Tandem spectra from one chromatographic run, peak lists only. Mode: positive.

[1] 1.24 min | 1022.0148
943.9833 <1000>
815.2657 <310>
439.9372 <287>
946.0267 <287>
895.5696 <264>
1002.9432 <248>
393.1049 <240>
944.9758 <240>
945.9877 <233>
961.5763 <225>
433.2045 <209>
945.0270 <209>
946.0021 <209>
976.6136 <209>
632.8097 <186>
458.8979 <171>
937.7239 <140>
568.6882 <116>

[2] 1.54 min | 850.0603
808.0118 <1000>
432.9609 <527>
685.4460 <495>
775.6111 <452>
391.9539 <441>
810.0217 <441>
462.9491 <430>
544.9770 <419>
695.9703 <419>
661.0358 <409>
592.7551 <376>
764.1301 <344>
563.9523 <323>
807.9670 <301>
345.9697 <280>
585.7014 <280>
515.9626 <258>
655.9540 <247>

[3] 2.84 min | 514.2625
514.2604 <1000>
479.2117 <490>
164.8512 <469>
341.1117 <461>
380.9174 <427>
410.9914 <350>
280.1188 <329>
340.1089 <322>
425.1775 <322>
129.9930 <308>
200.0269 <308>
316.9453 <308>
497.2432 <308>
398.1532 <294>
456.2058 <294>
322.1110 <287>
354.1100 <287>
302.0685 <266>

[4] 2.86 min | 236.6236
145.0750 <1000>
195.0929 <781>
235.1113 <730>
122.0618 <562>
202.0850 <551>
184.0900 <545>
196.0773 <534>
170.0718 <517>
200.0688 <500>
160.0943 <494>
198.0652 <478>
222.0957 <472>
182.0878 <461>
146.0827 <455>
162.0500 <455>
208.0926 <444>
172.0769 <433>
187.0364 <410>

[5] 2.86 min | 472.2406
454.2163 <1000>
357.1338 <643>
358.1366 <393>
341.1111 <345>
340.1060 <287>
383.1464 <273>
315.1152 <258>
339.0997 <258>
365.1208 <247>
356.1244 <233>
351.1158 <229>
294.0892 <225>
332.9086 <214>
311.9191 <211>
455.2255 <211>
188.0402 <204>
254.2048 <204>
156.9520 <200>

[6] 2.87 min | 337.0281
227.0598 <1000>
172.0629 <493>
90.0252 <427>
110.9392 <427>
141.0352 <413>
170.9708 <413>
134.1095 <398>
127.0357 <391>
294.9089 <377>
154.0828 <362>
201.1062 <362>
181.0623 <341>
200.0538 <341>
171.0809 <333>
157.0492 <319>
234.0912 <319>
104.0500 <312>
170.0404 <304>

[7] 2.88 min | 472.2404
357.1328 <1000>
454.2225 <462>
358.1354 <314>
340.1080 <268>
383.1512 <160>
455.2207 <160>
437.1976 <130>
371.1483 <123>
341.1111 <118>
356.1277 <108>
315.1106 <105>
400.1752 <97>
384.1496 <86>
372.1517 <83>
313.0924 <82>
299.0909 <79>
325.1053 <78>
187.0974 <75>

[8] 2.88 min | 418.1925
418.1862 <1000>
258.0369 <236>
295.1222 <226>
296.1169 <220>
400.1805 <198>
312.0038 <179>
344.1398 <176>
314.0956 <170>
237.1183 <164>
321.0985 <160>
358.1625 <157>
234.1012 <154>
313.0981 <151>
372.1811 <151>
408.9842 <145>
141.8876 <141>
278.0671 <141>
322.1037 <141>

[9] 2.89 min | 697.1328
418.1839 <1000>
237.1191 <601>
419.1904 <331>
400.1689 <236>
472.2200 <205>
401.1753 <123>
228.1173 <107>
201.0923 <99>
220.0628 <73>
399.0033 <72>
364.4501 <65>
117.0826 <62>
254.1099 <60>
210.0926 <58>
356.1380 <58>
221.2336 <56>
48.9899 <55>
229.1089 <55>

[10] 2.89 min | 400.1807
400.1767 <1000>
237.1281 <836>
299.0938 <761>
175.1470 <716>
242.1161 <702>
325.1004 <702>
324.1071 <687>
317.3846 <642>
188.0977 <627>
345.1152 <612>
252.8803 <567>
381.1308 <567>
299.9653 <537>
276.1223 <507>
296.1238 <507>
306.0942 <478>
315.1122 <463>
353.1105 <463>

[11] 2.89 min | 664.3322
472.2297 <1000>
473.2373 <441>
357.1333 <180>
454.2231 <179>
384.1487 <117>
337.6722 <99>
187.0972 <97>
220.0481 <87>
341.0988 <87>
474.2360 <87>
339.1220 <85>
541.0073 <85>
383.1407 <83>
325.1112 <78>
455.2228 <78>
318.1154 <77>
356.1138 <77>
494.2162 <75>

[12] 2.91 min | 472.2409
357.1340 <1000>
454.2238 <451>
358.1372 <311>
340.1079 <281>
383.1504 <203>
356.1276 <172>
430.2127 <153>
437.1974 <151>
366.1226 <144>
341.1087 <125>
455.2187 <120>
269.1096 <111>
373.1595 <107>
315.1069 <106>
359.1395 <103>
438.2032 <95>
400.1774 <94>
384.1470 <90>

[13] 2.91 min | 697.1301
237.1214 <1000>
418.1837 <750>
419.1929 <375>
401.1929 <182>
216.0953 <169>
246.2404 <148>
201.0885 <143>
220.8463 <133>
617.2078 <123>
228.1178 <121>
472.2377 <119>
400.1760 <116>
227.7436 <109>
421.8969 <104>
331.1071 <102>
128.9559 <99>
315.1340 <99>
401.1628 <99>

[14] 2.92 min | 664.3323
472.2351 <1000>
473.2372 <259>
357.1363 <197>
452.2002 <131>
454.2273 <125>
330.0359 <114>
366.1587 <112>
352.8830 <110>
464.5445 <104>
471.4075 <104>
355.1073 <93>
133.9900 <89>
462.9543 <87>
370.2183 <85>
402.3984 <85>
455.2280 <85>
589.0745 <85>
474.2325 <79>

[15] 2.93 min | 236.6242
145.0755 <1000>
170.0718 <440>
234.1002 <432>
193.0826 <367>
157.0669 <353>
207.0880 <284>
208.0772 <263>
130.0643 <250>
212.0699 <241>
200.0705 <234>
202.0876 <225>
172.0909 <219>
195.0932 <219>
140.0496 <214>
154.0672 <211>
230.0924 <209>
115.0564 <204>

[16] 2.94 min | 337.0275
227.0699 <1000>
154.0518 <543>
170.0724 <447>
212.0533 <428>
124.9374 <298>
115.0359 <289>
260.0456 <274>
199.0756 <260>
211.0314 <260>
171.0754 <245>
130.0498 <240>
228.0459 <236>
149.1062 <231>
189.0545 <231>
156.0634 <221>
171.0553 <221>
172.0528 <216>
134.1720 <212>

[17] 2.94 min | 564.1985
402.1340 <1000>
202.1070 <701>
360.1243 <619>
372.9651 <587>
101.0131 <567>
268.1165 <557>
369.0931 <557>
155.1696 <546>
385.1360 <536>
155.0704 <516>
266.1568 <495>
264.1862 <485>
354.1166 <464>
206.0906 <443>
282.0677 <443>
343.0958 <443>
280.0590 <433>
312.1233 <423>

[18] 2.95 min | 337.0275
199.0739 <1000>
227.0676 <816>
200.0600 <703>
170.0728 <532>
226.0602 <513>
186.0426 <456>
212.0417 <430>
181.0613 <354>
211.0603 <342>
210.0665 <329>
164.0549 <323>
171.0414 <323>
157.0570 <304>
154.0499 <297>
144.0702 <291>
194.0401 <291>
312.9435 <291>
170.0407 <285>

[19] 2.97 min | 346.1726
192.0982 <1000>
77.0974 <396>
312.9927 <252>
160.0116 <237>
166.9637 <216>
198.1147 <209>

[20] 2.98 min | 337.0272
227.0671 <1000>
199.0747 <929>
144.0722 <543>
170.0682 <543>
200.0538 <476>
154.0472 <433>
228.0509 <424>
290.0403 <409>
210.0670 <357>
226.0599 <348>
199.0478 <310>
155.0396 <291>
156.0484 <276>
292.0011 <267>
159.0512 <262>
90.8828 <257>
171.0465 <252>
127.0418 <248>

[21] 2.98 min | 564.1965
360.1236 <1000>
402.1315 <651>
312.1223 <520>
361.1166 <497>
296.0957 <491>
403.1316 <457>
315.1019 <417>
343.0978 <406>
178.1044 <377>
202.1522 <309>
261.0640 <297>
342.1123 <297>
345.1192 <292>
386.9191 <292>
253.0899 <280>
280.3254 <274>
232.0921 <269>
237.0915 <269>

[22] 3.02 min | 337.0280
227.0677 <1000>
199.0747 <967>
170.0708 <637>
144.0673 <481>
200.0579 <468>
154.0501 <338>
212.0451 <331>
171.0546 <323>
171.0779 <292>
181.0641 <255>
290.0255 <215>
228.0543 <203>
127.0390 <197>
226.0580 <197>
209.0597 <192>
210.0638 <190>
155.0347 <180>
182.0661 <152>

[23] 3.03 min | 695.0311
359.0056 <1000>
227.0655 <296>
356.9995 <140>
360.0038 <133>
356.0074 <93>
361.0169 <93>
366.0019 <83>
365.0224 <76>
297.0183 <73>
319.0212 <73>
374.0108 <73>
587.0656 <72>
616.9969 <72>
337.0123 <68>
63.9986 <67>
320.0209 <67>
270.9444 <65>
295.1279 <65>

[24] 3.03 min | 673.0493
337.0188 <1000>
319.9965 <595>
227.0658 <565>
290.0219 <356>
339.0153 <201>
228.0512 <181>
338.0349 <181>
291.0240 <174>
275.0176 <144>
320.9944 <141>
258.0259 <127>
212.0423 <109>
221.0678 <91>
184.0497 <83>
198.0429 <82>
211.0485 <82>
256.0401 <79>
165.8364 <74>

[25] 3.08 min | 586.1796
424.1201 <1000>
586.1768 <759>
410.1082 <296>
306.9969 <241>
414.0393 <241>
350.0506 <235>
422.2114 <235>
425.1118 <235>
502.0792 <235>
558.1778 <235>
490.3129 <228>
525.3093 <228>
392.1868 <216>
396.1224 <216>
559.2034 <216>
380.9756 <210>
291.9705 <204>
411.1084 <198>

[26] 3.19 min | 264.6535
234.1074 <1000>
127.0598 <953>
155.0531 <800>
123.1177 <776>
202.0917 <765>
232.0875 <765>
139.0759 <718>
182.0600 <706>
209.0922 <682>
169.0741 <659>
170.0797 <659>
172.0816 <659>
164.0618 <647>
180.9231 <647>
109.0483 <635>
200.0778 <624>
187.0294 <612>
199.1639 <612>

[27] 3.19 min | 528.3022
357.1337 <1000>
472.2395 <901>
528.3008 <778>
454.2160 <709>
473.2392 <409>
526.2949 <389>
526.2607 <384>
383.1548 <345>
455.2149 <345>
474.2220 <330>
385.6910 <261>
294.1001 <256>
371.1382 <241>
440.7655 <241>
375.1903 <236>
145.1016 <232>
324.1411 <232>
377.9673 <227>

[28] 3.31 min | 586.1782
424.1137 <1000>
425.1243 <553>
586.1738 <500>
426.1257 <290>
558.1759 <230>
396.1184 <207>
224.0371 <191>
476.7807 <181>
422.1213 <168>
265.0829 <164>
168.9497 <161>
422.6694 <158>
386.0894 <151>
166.0750 <148>
440.0883 <145>
253.1337 <141>
559.1696 <141>
160.9469 <135>

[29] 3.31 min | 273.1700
198.1238 <1000>
171.1012 <442>
185.1190 <405>
213.1443 <389>
253.1084 <363>
254.1544 <279>
168.0777 <274>
258.8977 <263>
95.0429 <253>
183.1114 <253>
199.1304 <242>
214.1538 <237>
184.1159 <232>
212.1517 <226>
221.0857 <226>
271.1822 <221>
270.1066 <216>
166.9533 <205>

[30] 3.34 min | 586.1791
424.1160 <1000>
360.1288 <256>
425.1222 <191>
426.1173 <173>
476.1031 <135>
558.1432 <133>
558.1842 <127>
559.1829 <119>
396.1195 <117>
397.1194 <113>
583.3540 <113>
252.0678 <103>
283.0646 <101>
343.1033 <101>
459.1121 <101>
409.0762 <99>
429.0069 <99>
458.0971 <97>

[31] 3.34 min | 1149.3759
586.1714 <1000>
587.1697 <321>
424.1215 <167>
588.1697 <144>
558.1685 <110>
583.1569 <76>
588.2029 <75>
145.0511 <71>
425.1196 <70>
425.2473 <67>
502.1418 <67>
422.1010 <66>
409.1012 <60>
426.1302 <60>
402.1386 <59>
800.9927 <59>
827.2110 <57>
590.8095 <56>

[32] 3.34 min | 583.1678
424.1177 <1000>
425.1259 <347>
558.1508 <272>
402.1381 <219>
421.1235 <207>
407.1069 <171>
396.1151 <165>
130.8818 <156>
331.0272 <153>
246.2152 <147>
502.7708 <147>
287.0770 <144>
199.8581 <141>
421.0942 <138>
571.4219 <138>
81.9764 <132>
406.2921 <132>
422.1133 <132>

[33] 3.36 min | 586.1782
424.1176 <1000>
425.1149 <271>
559.1786 <259>
410.4509 <251>
392.0608 <231>
286.0864 <211>
367.2789 <199>
83.0975 <187>
368.1529 <167>
333.0363 <159>
410.0840 <159>
583.3636 <159>
432.9901 <155>
558.1666 <155>
284.1372 <151>
301.0661 <147>
315.1034 <147>
380.0982 <143>

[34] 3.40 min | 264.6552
145.0757 <1000>
234.0983 <644>
187.0918 <509>
197.1057 <509>
158.0773 <503>
212.0734 <503>
231.0864 <436>
180.0085 <429>
156.0797 <405>
220.0742 <374>
170.0578 <362>
226.0962 <362>
188.0753 <356>
250.2980 <356>
202.0898 <350>

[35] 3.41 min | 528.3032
357.1329 <1000>
454.2231 <678>
472.2311 <614>
473.2234 <493>
384.1596 <449>
437.1983 <426>
416.1682 <417>
455.2169 <404>
419.1820 <381>
414.1904 <363>
413.2049 <354>
339.1236 <345>
348.1038 <341>
471.2316 <327>
359.1689 <318>
328.1147 <292>
366.1216 <269>
472.0466 <265>

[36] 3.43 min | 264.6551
145.0746 <1000>
164.0708 <435>
173.0588 <383>
179.0677 <356>
146.0778 <344>
241.0816 <336>
213.1125 <332>
208.0694 <328>
235.1026 <328>
211.0945 <320>
212.0846 <320>
209.1075 <312>

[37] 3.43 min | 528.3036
357.1301 <1000>
356.1107 <917>
472.2255 <858>
473.2377 <833>
455.2214 <774>
454.2173 <762>
371.1527 <715>
377.3479 <679>
322.1144 <667>
330.1511 <667>
340.1090 <655>
371.1259 <655>
177.0857 <643>
357.1989 <631>
399.1599 <631>
297.1075 <619>
82.0917 <583>
413.2031 <572>

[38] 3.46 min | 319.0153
182.0472 <1000>
210.0450 <895>
153.0455 <722>
128.0502 <594>
183.0456 <556>
154.0508 <534>
130.0366 <436>
164.0420 <421>
198.0304 <398>
216.9032 <384>
119.0310 <368>
127.0414 <361>
103.0516 <346>
129.0551 <338>
155.0636 <338>
140.1574 <331>
146.0691 <316>
156.0408 <293>

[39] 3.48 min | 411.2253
191.1224 <1000>
163.0367 <455>
243.9778 <418>
134.0589 <388>
411.2306 <366>
139.0451 <328>
107.0991 <321>
192.1124 <306>
264.8916 <306>
207.1259 <299>
256.9510 <291>
323.2370 <284>
168.9496 <276>
323.2012 <261>
288.9581 <254>
341.8581 <254>
189.9392 <246>
196.9927 <246>

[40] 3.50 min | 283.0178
197.0206 <1000>
227.0494 <513>
114.0083 <428>
132.0203 <397>
212.1386 <371>
225.0511 <362>
106.0451 <232>
170.0924 <232>
149.9847 <228>
165.9646 <219>
199.0230 <219>
213.8393 <214>
140.9763 <210>
184.9581 <210>
169.9931 <201>
114.9283 <196>
182.0947 <192>
184.1100 <192>

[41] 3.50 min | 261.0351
140.0004 <1000>
120.0228 <943>
142.0008 <895>
101.9453 <829>
202.0728 <600>
233.0059 <600>
198.9333 <552>
47.0236 <533>
186.1239 <476>
168.0531 <457>
122.8614 <428>
94.0057 <419>
261.0324 <409>
142.0725 <390>
226.9240 <390>
201.0387 <381>
144.0184 <371>
234.9969 <324>

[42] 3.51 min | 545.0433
225.0539 <1000>
283.0133 <573>
197.0228 <366>
285.0103 <358>
227.0511 <353>
198.0194 <101>
226.0571 <80>
363.2997 <79>
453.9364 <79>
286.0135 <78>
350.1174 <68>
287.0127 <66>
88.8882 <62>
122.1037 <61>
543.5193 <57>
115.1204 <56>
212.8218 <55>
143.9194 <53>

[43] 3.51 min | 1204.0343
283.0115 <1000>
285.0070 <955>
225.0553 <764>
227.0516 <555>
197.0206 <482>
1037.1104 <291>
282.7798 <268>
284.0211 <268>
981.5037 <264>
178.8328 <259>
142.0275 <241>
76.0506 <232>
287.0170 <232>
177.9716 <227>
293.1346 <209>
144.1203 <205>
286.0188 <205>
944.0073 <205>

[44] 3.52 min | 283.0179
197.0224 <1000>
167.9963 <349>
199.0186 <342>
225.0567 <333>
132.0187 <310>
135.0330 <213>
114.0089 <208>
104.0247 <192>
106.0455 <183>
126.9698 <169>
227.0524 <146>
123.9713 <141>
198.0227 <116>
150.9699 <113>
101.9533 <104>
125.9497 <99>
169.9983 <99>
126.1079 <90>

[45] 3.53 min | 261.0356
140.0027 <1000>
141.9986 <812>
120.0208 <424>
106.0405 <224>
46.0662 <155>
155.0157 <136>
261.0322 <133>
46.0568 <127>
109.9991 <127>
199.0388 <127>
72.8820 <125>
139.0756 <125>
108.0409 <122>
112.0173 <122>
174.1317 <116>
233.0014 <116>
50.9724 <114>
121.0277 <114>

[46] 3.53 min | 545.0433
225.0543 <1000>
283.0148 <392>
227.0516 <303>
285.0117 <255>
197.0223 <234>
199.0187 <120>
226.0582 <102>
287.0099 <59>
167.9951 <54>
179.9763 <49>
284.0169 <49>
229.0546 <35>
189.0751 <30>
54.8960 <27>
224.7972 <27>
149.0987 <26>
282.9605 <26>
128.8720 <26>

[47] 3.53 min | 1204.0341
225.0564 <1000>
283.0132 <960>
285.0122 <658>
287.0121 <198>
204.1064 <181>
591.8832 <171>
286.0233 <168>
197.0300 <164>
301.2143 <161>
547.8942 <154>
737.8471 <154>
545.7719 <151>
225.8757 <148>
226.0625 <148>
450.0306 <144>
688.8217 <144>
748.9118 <144>
180.9415 <141>

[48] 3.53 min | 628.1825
368.1496 <1000>
225.0548 <222>
283.0298 <170>
197.0241 <152>
365.1342 <149>
144.0173 <137>
122.9298 <129>
260.9190 <129>
321.0863 <129>
369.1040 <129>
554.9045 <129>
175.0363 <120>
186.0478 <108>
215.2560 <108>
222.9300 <102>
362.1775 <102>
283.0170 <96>
367.1259 <96>

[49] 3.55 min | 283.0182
197.0233 <1000>
225.0537 <432>
132.0215 <234>
167.9993 <234>
114.0123 <156>
135.0322 <156>
185.1220 <124>
198.1240 <123>
104.0270 <103>
165.9811 <102>
106.0432 <100>
127.9654 <93>
212.1419 <88>
161.0416 <87>
128.9659 <85>
125.9516 <84>
199.0214 <78>
183.9895 <74>

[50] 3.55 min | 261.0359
140.0033 <1000>
142.0006 <786>
120.0222 <347>
232.9997 <343>
144.0162 <187>
138.0291 <177>
201.1629 <149>
96.8932 <145>
143.9816 <128>
180.8534 <126>
259.1956 <121>
102.9890 <117>
156.0086 <112>
132.0861 <110>
171.0101 <107>
203.9730 <105>
106.0442 <103>
141.0050 <103>

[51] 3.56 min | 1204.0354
225.0548 <1000>
283.0128 <934>
285.0083 <636>
287.0066 <309>
283.0545 <232>
159.8126 <206>
247.0278 <198>
852.7117 <188>
286.0241 <177>
943.9955 <173>
284.0142 <162>
305.7149 <162>
226.0656 <158>
436.8751 <158>
969.6863 <158>
227.0558 <154>
446.8405 <151>
252.9026 <125>

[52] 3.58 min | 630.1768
368.1468 <1000>
369.1505 <432>
283.0143 <179>
370.1529 <141>
176.0403 <124>
188.0596 <114>
285.0034 <104>
179.9712 <96>
423.2959 <96>
171.9249 <92>
228.0499 <92>
106.0370 <90>
336.8500 <88>
227.0522 <86>
352.7967 <81>
296.1240 <79>
368.4432 <75>
460.1532 <73>

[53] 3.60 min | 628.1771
368.1456 <1000>
369.1475 <181>
225.0547 <163>
283.0097 <147>
176.0437 <114>
285.0065 <112>
226.9989 <90>
256.8808 <90>
132.9780 <84>
260.1191 <84>
299.1488 <84>
107.9721 <82>
116.0061 <80>
501.5795 <76>
518.9873 <76>
295.1861 <74>
368.0304 <74>
203.0614 <72>

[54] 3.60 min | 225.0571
138.9630 <1000>
108.0383 <561>
169.0842 <539>
197.0265 <539>
174.9863 <494>
120.9527 <483>
143.9791 <483>
159.9132 <483>
62.0661 <439>
106.0410 <428>
120.0233 <428>
175.9170 <417>
156.9745 <406>
83.9122 <396>
97.9717 <264>
200.8580 <209>
67.9311 <176>
125.9537 <132>

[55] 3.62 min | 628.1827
368.1469 <1000>
369.1484 <352>
285.0108 <142>
283.0198 <100>
413.9256 <84>
261.1184 <81>
227.0589 <77>
307.1885 <77>
321.9036 <77>
282.9921 <73>
63.0784 <71>
167.9938 <71>
441.9899 <71>
293.8676 <69>
288.0284 <68>
352.9384 <68>
369.1979 <68>
589.8369 <68>

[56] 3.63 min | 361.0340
225.0548 <1000>
197.0246 <893>
227.0506 <351>
167.9929 <192>
199.0220 <192>
285.0103 <129>
108.0363 <124>
127.9563 <122>
88.9032 <119>
285.0016 <110>
104.0277 <107>
147.9442 <107>
198.0332 <107>
247.0495 <107>
132.0066 <105>
161.0442 <105>
226.0552 <105>
107.0476 <100>

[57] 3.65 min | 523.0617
261.0311 <1000>
263.0277 <825>
141.9978 <429>
140.0024 <417>
106.0412 <262>
142.0169 <224>
235.0005 <223>
232.9981 <189>
262.0355 <149>
265.0243 <142>
144.0125 <136>
120.0208 <116>
109.9993 <98>
108.0529 <93>
156.0086 <90>
101.1372 <88>
264.0319 <88>
185.0222 <87>

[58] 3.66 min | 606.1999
192.1010 <1000>
346.1615 <686>
225.0552 <257>
193.1078 <173>
347.1678 <143>
149.0600 <136>
149.0794 <101>
346.1055 <94>
211.9315 <87>
362.9843 <87>
121.0598 <86>
94.9905 <82>
120.0190 <82>
283.0043 <82>
287.0028 <80>
122.0642 <79>
199.0233 <79>
108.0364 <77>

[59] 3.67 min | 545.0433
225.0551 <1000>
197.0235 <401>
227.0519 <377>
283.0127 <224>
285.0105 <192>
199.0206 <138>
226.0585 <83>
167.9981 <43>
135.0342 <39>
228.0558 <38>
198.0233 <27>
286.0084 <22>
284.0145 <22>

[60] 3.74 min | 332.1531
192.1023 <1000>
121.0278 <762>
149.0617 <406>
148.0487 <387>
121.0657 <258>
224.1317 <207>
136.0501 <203>
172.0267 <203>
95.0507 <195>
133.0607 <188>
109.0286 <184>
119.0876 <184>
149.1232 <184>
165.0817 <180>
138.0309 <176>
193.1040 <176>
91.0555 <172>
109.0649 <172>

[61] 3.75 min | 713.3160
368.1453 <1000>
369.1467 <332>
203.9560 <100>
534.0814 <98>
226.9511 <91>
374.1768 <87>
261.9845 <83>
357.3421 <83>
370.1299 <81>
369.1801 <79>
607.9611 <77>
369.2536 <71>
496.9992 <71>
515.8232 <71>
270.9971 <66>
367.7673 <60>
368.2293 <60>
261.1283 <58>

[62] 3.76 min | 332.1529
192.1014 <1000>
121.0280 <566>
136.0513 <503>
107.0484 <318>
167.0655 <318>
148.0455 <307>
134.0358 <263>
149.0576 <226>
147.0440 <215>
105.0350 <190>
122.0324 <190>
121.0585 <186>
166.0749 <182>
252.9246 <182>
174.0923 <175>
175.1154 <172>
102.0458 <168>
139.0428 <168>

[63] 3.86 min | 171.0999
152.9508 <1000>
118.9245 <533>
98.9769 <500>
161.0072 <413>

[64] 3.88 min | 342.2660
121.0261 <1000>
192.0984 <560>
184.9579 <354>
164.9276 <332>
239.0411 <309>
152.0464 <303>
103.0535 <263>
147.0473 <263>
151.0076 <263>
149.0596 <257>
235.9127 <257>
186.0775 <251>
119.0505 <246>
184.1279 <240>
149.9553 <234>
109.0294 <217>
340.1928 <206>
216.9822 <189>

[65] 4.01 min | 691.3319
346.1637 <1000>
192.1003 <697>
347.1667 <262>
149.0565 <70>
194.1074 <67>
345.2223 <57>
61.9078 <56>
80.0897 <56>
143.9409 <54>
166.9712 <54>
192.0654 <54>
417.2119 <54>
396.9979 <53>
386.9539 <52>
427.9969 <52>
137.0597 <51>
225.9774 <49>
289.8824 <49>

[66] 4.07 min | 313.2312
313.2281 <1000>
185.1199 <353>
240.1862 <353>
212.1403 <280>
169.1594 <266>
199.1325 <266>
120.0823 <246>
254.9929 <242>
198.1215 <232>
163.9759 <213>
170.1030 <203>
128.9581 <198>
230.9898 <188>
172.1077 <179>
104.0603 <174>
224.1441 <174>
187.0756 <150>
296.1926 <150>

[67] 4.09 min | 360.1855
206.1175 <1000>
98.0971 <197>
136.0496 <176>
121.0636 <155>
151.0789 <148>
160.1174 <148>
149.0666 <145>
214.9294 <142>
266.8912 <142>
109.0338 <140>
119.0421 <137>
360.1903 <132>
58.9621 <130>
178.1363 <127>
240.8761 <117>
91.0613 <114>
147.0452 <114>
216.0982 <114>

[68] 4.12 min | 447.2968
447.2949 <1000>
323.2304 <357>
243.1892 <350>
319.1534 <287>
340.8291 <280>
261.8527 <268>
400.1657 <268>
232.8541 <242>
306.3734 <242>
345.1676 <242>
346.3778 <242>
286.1102 <229>
127.0083 <223>
275.1315 <223>
265.8648 <217>
350.8930 <217>
292.8829 <134>
417.0746 <134>

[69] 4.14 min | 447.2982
447.2935 <1000>
339.9770 <199>
331.1432 <175>
163.0699 <161>
250.1661 <161>
406.2883 <158>
293.8889 <155>
294.0421 <155>
142.0277 <148>
191.9030 <148>
351.4001 <148>
360.9406 <148>
294.7763 <144>
444.8615 <144>
365.9415 <141>
374.8048 <141>
389.2404 <137>
258.8659 <134>

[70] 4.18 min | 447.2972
447.2918 <1000>
445.2751 <354>
228.8862 <309>
323.2372 <309>
320.0070 <298>
175.0945 <260>
171.0075 <254>
52.9045 <221>
204.8722 <221>
244.0806 <221>
327.9454 <215>
366.9929 <204>
333.7522 <199>
289.0463 <188>
181.0756 <182>
318.9077 <182>
300.1413 <177>
341.2000 <160>

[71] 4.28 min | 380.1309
121.0287 <1000>
192.1031 <953>
226.0641 <905>
147.0416 <497>
153.0126 <385>
121.0665 <373>
187.9503 <331>
117.0503 <320>
184.0255 <320>
193.1047 <320>
122.0729 <290>
185.0177 <290>
103.0556 <278>
154.9910 <272>
101.0390 <266>
65.9074 <260>
156.9870 <254>
159.0662 <254>

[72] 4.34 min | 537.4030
356.9849 <1000>
304.1338 <743>
266.8033 <715>
374.9743 <615>
415.1823 <600>
215.0753 <572>
301.8092 <572>
285.1245 <543>
287.1276 <543>
353.0248 <529>
535.3149 <515>
453.9538 <500>
133.0837 <486>
284.0903 <486>
321.1439 <486>
345.0823 <472>
503.1548 <472>
519.2781 <443>

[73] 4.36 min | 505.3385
505.3332 <1000>
275.2072 <161>
386.8331 <145>
188.9477 <135>
336.6821 <132>
258.2322 <126>
324.2723 <119>
429.2874 <116>
375.3212 <106>
400.8983 <106>
289.1242 <103>
173.9481 <100>
293.9566 <100>
351.0009 <100>
496.5069 <100>
319.9145 <94>
459.8161 <94>
370.2641 <90>

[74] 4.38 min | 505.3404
371.2527 <1000>
260.9739 <670>
384.8469 <670>
401.3247 <646>
368.1758 <585>
395.9759 <524>
330.9873 <512>
342.0755 <512>
322.1325 <500>
484.2719 <488>
284.1674 <475>
231.9769 <463>
334.8621 <463>
442.3963 <463>
426.8124 <451>
245.0641 <439>
273.1639 <439>
362.1136 <439>

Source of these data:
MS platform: maXis
Dose: 10 µM
Run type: standard
Extract: methanol
Title: NIH Pharmacologically Active Library
MassIVE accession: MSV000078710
